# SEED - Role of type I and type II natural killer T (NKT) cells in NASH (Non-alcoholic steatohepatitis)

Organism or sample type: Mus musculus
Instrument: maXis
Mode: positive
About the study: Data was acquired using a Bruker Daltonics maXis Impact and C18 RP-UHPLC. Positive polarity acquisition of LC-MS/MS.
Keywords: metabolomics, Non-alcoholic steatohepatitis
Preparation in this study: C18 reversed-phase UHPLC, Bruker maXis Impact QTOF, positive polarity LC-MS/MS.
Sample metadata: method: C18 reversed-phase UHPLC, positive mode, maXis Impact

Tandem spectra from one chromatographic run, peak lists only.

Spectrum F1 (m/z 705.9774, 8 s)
582.0160 36
602.0215 156
603.0303 38
622.0341 45
644.0103 999
645.0099 117
646.0140 38
685.9716 56
705.9799 324

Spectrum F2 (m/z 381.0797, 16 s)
112.8964 140
114.8935 146
196.8747 112
202.0681 98
203.0531 716
205.0673 115
212.8431 100
236.9924 57
379.1232 303
381.0789 999

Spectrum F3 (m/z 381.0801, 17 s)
122.0727 39
143.0197 22
201.0144 30
203.0526 639
205.0687 163
217.0737 21
219.0249 54
219.0469 60
379.1215 137
381.0813 999

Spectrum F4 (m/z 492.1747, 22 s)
102.0548 46
104.0533 255
130.0500 22
133.0321 377
134.0361 20
135.0291 18
148.0609 74
150.0587 999
151.0615 65
152.0551 48

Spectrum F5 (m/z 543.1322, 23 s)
145.0493 28
191.0399 29
202.0814 63
245.0501 50
272.0652 69
365.1038 180
366.1099 34
381.0799 230
382.0838 34
543.1319 999

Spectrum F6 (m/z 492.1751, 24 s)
102.0550 42
104.0531 249
105.0555 15
133.0320 417
134.0351 33
135.0290 16
148.0605 34
150.0587 999
151.0613 75
152.0556 52

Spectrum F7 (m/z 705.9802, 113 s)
582.0209 35
602.0222 179
603.0204 43
622.0263 75
643.8864 36
644.0109 999
645.0087 146
685.9871 40
705.9819 371

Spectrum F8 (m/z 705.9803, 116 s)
602.0215 221
603.0242 42
622.0350 99
644.0104 999
645.0123 96
685.9797 61
705.9817 411

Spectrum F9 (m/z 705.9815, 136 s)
84.9595 47
602.0259 133
622.0259 34
644.0096 999
645.0169 156
657.9917 34
685.9748 62
705.9807 409

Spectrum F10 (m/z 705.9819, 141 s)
582.0291 44
602.0245 273
603.0295 44
622.0295 82
644.0119 999
645.0132 83
646.0221 39
685.9739 57
686.9783 35
705.9777 440

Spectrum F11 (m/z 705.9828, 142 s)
582.0074 43
602.0259 189
603.0220 45
622.0253 47
644.0123 999
645.0107 121
685.9750 39
705.9849 274

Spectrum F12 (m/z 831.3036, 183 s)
144.0801 19
145.0517 13
146.0605 81
159.0917 24
188.0711 999
189.0738 135
205.0971 634
206.1004 93
623.0372 20
624.0390 24

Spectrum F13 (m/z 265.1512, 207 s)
89.0389 29
98.9768 29
117.0336 234
120.0810 95
134.0355 36
145.0287 821
146.0322 72
149.0599 194
177.0549 999
178.0585 95

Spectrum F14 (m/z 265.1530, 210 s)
103.0525 62
116.0701 138
117.0339 251
120.0804 513
121.0854 85
145.0286 751
146.0346 137
149.0600 146
177.0535 999
178.0585 98

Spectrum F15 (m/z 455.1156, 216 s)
86.0958 51
127.0405 57
129.1018 61
149.0198 154
267.0836 49
311.0756 79
329.0830 364
393.1139 84
395.0966 125
455.1169 999

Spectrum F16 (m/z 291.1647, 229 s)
98.9754 71
156.0151 119
165.0213 344
174.0265 999
175.0298 50
183.0306 65
199.0750 62
255.0655 382
256.0699 80
278.0578 65

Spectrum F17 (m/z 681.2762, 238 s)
140.0713 80
204.0667 132
259.1091 123
301.1194 716
302.1208 147
313.1167 84
319.1296 999
320.1309 233
337.1400 190
345.1458 56

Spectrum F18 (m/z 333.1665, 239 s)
197.0710 53
259.1222 102
288.0902 112
289.0975 115
291.1436 116
301.0734 60
302.1226 82
317.0910 999
318.0980 364
319.0983 48

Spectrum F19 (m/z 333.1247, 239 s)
120.0820 36
259.1197 37
288.0910 95
289.0942 80
291.1442 73
301.0752 36
317.0913 540
318.0985 221
319.1045 53
333.1242 999

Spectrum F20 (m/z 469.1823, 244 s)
145.0291 277
147.0440 538
177.0540 999
191.0829 312
204.0983 290
234.1129 492
292.2037 307
305.1838 201
307.1320 164
322.2130 471

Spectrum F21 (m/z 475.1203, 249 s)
86.0973 65
129.1005 32
177.0555 38
255.0655 104
271.0597 999
272.0632 157
327.0859 117
357.0962 45
381.0929 32
423.1058 49

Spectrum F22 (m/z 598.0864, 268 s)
177.0531 342
309.0070 253
327.0187 517
345.0292 812
363.0390 999
387.0403 248
425.0691 145
471.0601 313
489.0731 243
549.0922 174

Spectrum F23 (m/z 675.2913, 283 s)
129.1024 78
177.0547 130
248.1223 57
416.2131 85
423.0791 50
460.1761 999
460.6790 238
464.1897 46
497.0814 148
497.1574 60

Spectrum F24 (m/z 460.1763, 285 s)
145.0278 487
177.0541 999
178.0584 212
184.0115 120
240.0780 129
248.1227 277
299.0555 728
300.0566 119
448.1621 278
460.1770 376

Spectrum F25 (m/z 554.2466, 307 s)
136.0748 19
148.0041 15
181.0501 12
184.0737 32
500.2126 13
518.2231 21
519.2267 14
536.2338 114
537.2359 24
554.2457 999

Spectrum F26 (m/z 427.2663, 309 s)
127.1136 42
425.2509 170
427.2655 999

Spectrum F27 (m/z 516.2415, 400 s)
136.9306 127
154.9419 166
184.0739 82
306.2791 152
350.2368 157
362.2372 337
442.2016 269
460.2158 999
461.2179 224
516.2431 415

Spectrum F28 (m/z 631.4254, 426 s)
317.1804 239
318.1813 53
333.1871 30
335.1899 999
336.1931 196
337.1970 37
351.1893 21
353.2012 441
354.2057 132
371.2070 25

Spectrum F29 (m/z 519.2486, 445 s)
134.9818 217
176.9944 47
184.0754 92
209.0200 168
385.2737 82
407.2549 90
425.2666 137
426.2666 41
487.2127 36
519.2474 999

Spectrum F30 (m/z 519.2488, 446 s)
104.1104 54
134.9822 130
184.0751 223
209.0173 97
385.2771 68
386.2847 68
425.2715 55
487.2189 76
501.2433 61
519.2458 999
